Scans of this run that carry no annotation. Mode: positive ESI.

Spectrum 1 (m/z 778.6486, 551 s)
strong (>30%): 308.3133 266.2904 778.6454
medium (5-30%): 309.3165 267.2947 277.2204 233.1968 522.5374
weak (<5%): 147.0832 165.0939

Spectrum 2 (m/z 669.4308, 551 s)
strong (>30%): 669.4341
weak (<5%): 277.2197 264.2731 282.2874 525.5196 357.2912 651.6610

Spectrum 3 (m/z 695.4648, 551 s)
strong (>30%): 695.4653
medium (5-30%): 678.5968 693.5220 254.2146 692.5070 551.5378
weak (<5%): 679.6109 164.9233 681.6146 693.4488 142.9428 162.9126

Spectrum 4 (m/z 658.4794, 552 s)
strong (>30%): 658.4816
weak (<5%): 237.2260 294.2491 266.2529 405.2688 312.2553 518.5093 215.1880 280.2683 357.2845 145.0614 387.2532 399.2944 106.0472

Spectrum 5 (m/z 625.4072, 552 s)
strong (>30%): 622.0424
medium (5-30%): 623.0452 625.4070 540.0182
weak (<5%): 477.9979

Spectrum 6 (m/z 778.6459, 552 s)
strong (>30%): 308.3127 266.2904 778.6498
medium (5-30%): 277.2237 309.3148 267.2926 233.1926 522.5414

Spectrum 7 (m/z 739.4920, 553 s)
strong (>30%): 739.4911
medium (5-30%): 736.5474 737.5540
weak (<5%): 164.9231 306.2837 308.3069 305.2735 722.6270

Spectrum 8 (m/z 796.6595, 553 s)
strong (>30%): 282.2963 240.2739 796.6568
medium (5-30%): 283.3002 241.2792 277.2201 233.1935
weak (<5%): 536.5194

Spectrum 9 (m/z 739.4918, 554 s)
strong (>30%): 739.4924
medium (5-30%): 736.5494 164.9237
weak (<5%): 737.5525 304.2675 306.2857 653.4118 307.2912 308.3120 401.3038 277.2238 337.2581 284.8211 309.3116

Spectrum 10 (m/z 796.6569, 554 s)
strong (>30%): 282.2967 240.2740 796.6594
medium (5-30%): 283.3006 241.2770 277.2226
weak (<5%): 233.1974

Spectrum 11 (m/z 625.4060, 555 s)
strong (>30%): 622.0421
medium (5-30%): 623.0443 625.4061 540.0174 477.9994
weak (<5%): 558.0303

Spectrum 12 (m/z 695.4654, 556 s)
strong (>30%): 695.4644
medium (5-30%): 321.2439 678.5931
weak (<5%): 161.1322 522.5342 679.5931 322.2462 165.0908

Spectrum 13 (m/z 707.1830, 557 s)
strong (>30%): 707.1835
medium (5-30%): 357.0732 355.0794 356.0778 223.0705 523.4820 361.0337
weak (<5%): 301.0644 358.0788 299.0698 285.0152 342.0244 281.0542 283.0555

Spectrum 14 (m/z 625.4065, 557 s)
strong (>30%): 622.0424
medium (5-30%): 623.0446 540.0173 625.4050
weak (<5%): 558.0277 478.0004

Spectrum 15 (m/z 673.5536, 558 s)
strong (>30%): 355.2710 309.2639 536.5509 337.2594 670.4327
medium (5-30%): 356.2737 357.2859 310.2692 671.4401 338.2595 227.1473 373.2798 245.1593 537.5540

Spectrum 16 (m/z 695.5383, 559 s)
strong (>30%): 695.5366
weak (<5%): 693.5198 395.2693 609.3902 321.2478 678.5882 396.2701 656.4712 323.2630 337.2423 692.4680 679.5981 610.4097 242.8526

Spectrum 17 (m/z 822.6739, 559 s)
strong (>30%): 308.3132 822.6719 266.2903
medium (5-30%): 309.3159 267.2938 566.5629 277.2223 233.1986
weak (<5%): 567.5690

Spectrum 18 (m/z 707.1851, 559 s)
strong (>30%): 707.1835
medium (5-30%): 523.4877 414.3087 357.0750 339.2744 355.0728 356.0736 223.0715 524.4828 704.6216 300.0703 282.2917 184.0738 225.0631

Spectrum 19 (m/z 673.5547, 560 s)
strong (>30%): 355.2709 309.2647 337.2599 356.2739
medium (5-30%): 670.4395 357.2849 536.5481 245.1580 310.2681 373.2825 338.2640 671.4380 149.1343 125.0985

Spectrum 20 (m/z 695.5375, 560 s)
strong (>30%): 695.5372
weak (<5%): 693.5244 337.2468 321.2466 558.5030 323.2662 338.2456 678.5975 395.2603 300.8053 283.2743

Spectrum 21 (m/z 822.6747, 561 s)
strong (>30%): 308.3130 822.6743 266.2899
medium (5-30%): 309.3147 267.2924 566.5598 277.2222 233.1952

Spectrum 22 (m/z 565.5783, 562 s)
strong (>30%): 310.3173 282.2851
medium (5-30%): 327.3423 311.3212 283.2890 309.3333 299.3116 281.3008 565.5767 284.2941 300.3159 312.3232

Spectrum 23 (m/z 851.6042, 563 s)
strong (>30%): 851.6042
weak (<5%): 227.2050 848.5796 283.0258 589.5431 588.5493 228.2074 242.8575

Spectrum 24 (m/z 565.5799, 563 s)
strong (>30%): 282.2856 310.3184
medium (5-30%): 327.3428 299.3116 311.3207 283.2890 281.3016 309.3312 565.5825
weak (<5%): 300.3137

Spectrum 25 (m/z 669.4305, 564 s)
strong (>30%): 669.4332
medium (5-30%): 355.2705 667.4675
weak (<5%): 309.2644 666.6229 337.2630 145.0653 281.2520 280.2743 665.6133 356.2715 264.2734 199.1484 282.2796

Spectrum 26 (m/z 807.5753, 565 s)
strong (>30%): 807.5766
weak (<5%): 283.0253 227.2074 228.2083 804.6223 296.3054 316.1917 233.1977 552.5442 284.0339 805.5455 254.2875

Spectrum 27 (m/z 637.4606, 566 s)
strong (>30%): 637.4564
medium (5-30%): 635.4742 494.5039 635.1573
weak (<5%): 548.4375 495.5080 264.2724 407.2595 617.4543 421.2826 634.1501 635.4040 265.2738 581.3828

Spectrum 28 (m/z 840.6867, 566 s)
strong (>30%): 282.2967 840.6827 240.2742
medium (5-30%): 283.2986 277.2240 233.1942 241.2757

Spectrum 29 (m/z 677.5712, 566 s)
strong (>30%): 536.5469 538.5308 357.2849 537.5560
medium (5-30%): 539.5297 358.2910 247.1756 326.3111 265.2578 520.5215 521.5143 275.2060 540.5452 149.1338

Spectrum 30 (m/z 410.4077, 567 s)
strong (>30%): 228.2369
medium (5-30%): 229.2396 210.2261

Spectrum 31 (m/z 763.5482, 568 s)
strong (>30%): 763.5482
weak (<5%): 227.2046 184.0770 228.2089 296.3134 704.6328 760.5867

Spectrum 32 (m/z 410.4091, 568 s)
strong (>30%): 228.2365
medium (5-30%): 229.2391 210.2259

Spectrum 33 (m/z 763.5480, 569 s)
strong (>30%): 763.5488
weak (<5%): 296.3114 184.0763 227.2048 587.5508 488.2833 415.3208 242.8512 664.6485 595.4433 704.6155 760.4882

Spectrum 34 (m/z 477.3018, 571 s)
strong (>30%): 253.0479 309.1122
medium (5-30%): 365.1753 254.0517 310.1133 366.1765
weak (<5%): 307.1192

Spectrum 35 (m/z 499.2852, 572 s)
strong (>30%): 499.2876

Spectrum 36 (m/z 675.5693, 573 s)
strong (>30%): 357.2863
medium (5-30%): 358.2892 339.2750 265.2579 283.2682 247.1745 261.1904 149.1350 195.1420 163.1509 247.2467 135.1192 311.2789 275.2063

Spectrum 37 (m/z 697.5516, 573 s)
strong (>30%): 697.5515
medium (5-30%): 323.2618 680.6085
weak (<5%): 681.6115 324.2684 397.2812 678.5975 398.2801 695.5288 682.6221 359.2933 256.2197 414.3082 112.0775

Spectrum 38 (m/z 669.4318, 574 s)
strong (>30%): 669.4310
medium (5-30%): 227.2048 357.2850 641.4613
weak (<5%): 666.6245 275.2057 339.2749 642.4606 228.2039 173.1352 193.1273 201.1680 247.1715 109.1042

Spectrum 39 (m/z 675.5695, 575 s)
strong (>30%): 357.2852
medium (5-30%): 358.2882 339.2744 536.5507 283.2677 265.2579 247.1735 261.1913 135.1186 149.1351 538.5309 215.1850 247.2465 311.2801

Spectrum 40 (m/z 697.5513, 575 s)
strong (>30%): 697.5508 695.5368
medium (5-30%): 680.6131 414.3062 321.2485 681.6135 323.2622 415.3086
weak (<5%): 339.2770 158.0860 324.2650 215.1817 112.0781 397.2753

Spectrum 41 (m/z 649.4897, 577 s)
strong (>30%): 649.4893
medium (5-30%): 562.4548 421.2752 631.4751
weak (<5%): 299.2647 334.2464 563.4597 647.1745 647.4410 407.2621 128.0363 320.2291 184.8914 277.2226

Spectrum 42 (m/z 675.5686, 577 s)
strong (>30%): 357.2862
medium (5-30%): 358.2886 538.5302 536.5464 299.2646 281.2524 283.2699 339.2736 537.5536 163.1513 141.1301 275.2057 263.2433 359.2960

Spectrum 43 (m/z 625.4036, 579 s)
strong (>30%): 622.0406
medium (5-30%): 623.0440 625.4039 540.0164
weak (<5%): 477.9989

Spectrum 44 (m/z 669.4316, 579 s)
strong (>30%): 669.4311
medium (5-30%): 355.2686
weak (<5%): 641.4608 666.6207 469.3328 356.2691 373.2845 413.2459 357.2843 104.9938 242.8521 177.1670 470.3377 642.4656

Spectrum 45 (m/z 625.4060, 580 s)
strong (>30%): 622.0401
medium (5-30%): 623.0445 625.4050 540.0157 477.9968
weak (<5%): 558.0254

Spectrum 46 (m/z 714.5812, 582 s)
strong (>30%): 414.3078 339.2733 415.3118
medium (5-30%): 416.3258 341.2892 321.2649 696.6019 215.1855 323.2796 417.3275 538.5291 147.1184 340.2779 158.0841

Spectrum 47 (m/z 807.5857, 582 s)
strong (>30%): 807.5887
medium (5-30%): 805.5691 803.9059 804.5289 296.3184
weak (<5%): 283.0191 546.4962 695.4839 82.9475 526.2631 805.4977

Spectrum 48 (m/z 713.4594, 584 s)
strong (>30%): 713.4574
medium (5-30%): 414.3092 339.2760 415.3131
weak (<5%): 416.3181 321.2613 429.3356 696.6033 158.0823 161.1357 229.1627 243.2156 341.2877 710.5339

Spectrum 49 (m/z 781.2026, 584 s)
strong (>30%): 781.1992
medium (5-30%): 310.3280 355.0767 357.0746 373.1039 779.5773 268.3020 223.0654 281.0583 356.0761 269.3057 267.0055 371.1064
weak (<5%): 225.0637

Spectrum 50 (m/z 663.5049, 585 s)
strong (>30%): 663.5050
medium (5-30%): 576.4706 421.2770
weak (<5%): 577.4750 645.4957 128.0339 422.2782 429.3422 435.2879 334.2450 403.2650 558.4562 661.4714 277.2173

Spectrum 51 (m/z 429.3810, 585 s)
strong (>30%): 165.0938
medium (5-30%): 166.0945 205.1282 191.1118 149.0997 219.1440 163.1113 175.1148 178.0982 427.3158 177.0906 135.0818 167.0757 151.0782

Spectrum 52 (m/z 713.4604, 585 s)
strong (>30%): 713.4580
medium (5-30%): 414.3035 710.5546 454.3035
weak (<5%): 339.2809 415.3114 711.5536 429.3447 696.6042 697.6169 201.1673 135.1173 321.2594 245.1940

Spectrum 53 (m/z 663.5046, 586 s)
strong (>30%): 663.5043
medium (5-30%): 576.4708 421.2762 577.4737
weak (<5%): 645.4972 435.2927 128.0343 334.2430 422.2798 403.2661 646.4952 578.4749 436.2997 558.4589

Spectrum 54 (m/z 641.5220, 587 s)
strong (>30%): 294.2488 145.0630 266.2542 237.2257 381.2823 399.2941 106.0512
medium (5-30%): 280.2709 312.2586 267.2554 295.2508 413.3121 251.2419 308.2660

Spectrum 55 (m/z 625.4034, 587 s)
strong (>30%): 622.0406
medium (5-30%): 623.0433 625.4037 540.0168
weak (<5%): 477.9990 558.0268

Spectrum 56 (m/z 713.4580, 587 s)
strong (>30%): 713.4575 414.3086
medium (5-30%): 339.2778 415.3120 454.3026 710.5461 711.5471 455.3040
weak (<5%): 158.0843 321.2623 175.1526 243.1798 161.1350 340.2840

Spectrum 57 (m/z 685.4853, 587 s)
strong (>30%): 685.4856 655.4751
medium (5-30%): 413.2484 656.4808 414.3089 287.2071 664.6418 443.2595 598.4514 682.6129 657.4920 540.4406 625.4164 298.2794

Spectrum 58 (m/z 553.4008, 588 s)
strong (>30%): 313.1858 553.3985
medium (5-30%): 314.1902 550.6389 262.2582
weak (<5%): 551.6428 263.2034

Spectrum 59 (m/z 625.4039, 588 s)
strong (>30%): 622.0402
medium (5-30%): 623.0432 625.4040 540.0154 477.9990

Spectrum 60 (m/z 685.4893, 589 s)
strong (>30%): 685.4860 655.4762
medium (5-30%): 413.2481 656.4758 540.4507 657.4811 287.2002 443.2591 427.2627
weak (<5%): 369.2590 553.3981 457.3382 286.2167 395.2322

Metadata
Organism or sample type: Homo sapiens
Mass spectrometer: maXis
Preparation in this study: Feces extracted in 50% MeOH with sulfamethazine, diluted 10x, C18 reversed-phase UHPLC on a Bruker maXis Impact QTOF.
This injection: extract: 50% methanol; method: C18 RP-UHPLC, Bruker maXis Impact; clinical group: HIV infection with opioid and methamphetamine addiction; material: feces; treatment: with buffer
Study: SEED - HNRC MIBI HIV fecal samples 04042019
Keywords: CMI, SEED, HIV, fecal, Human
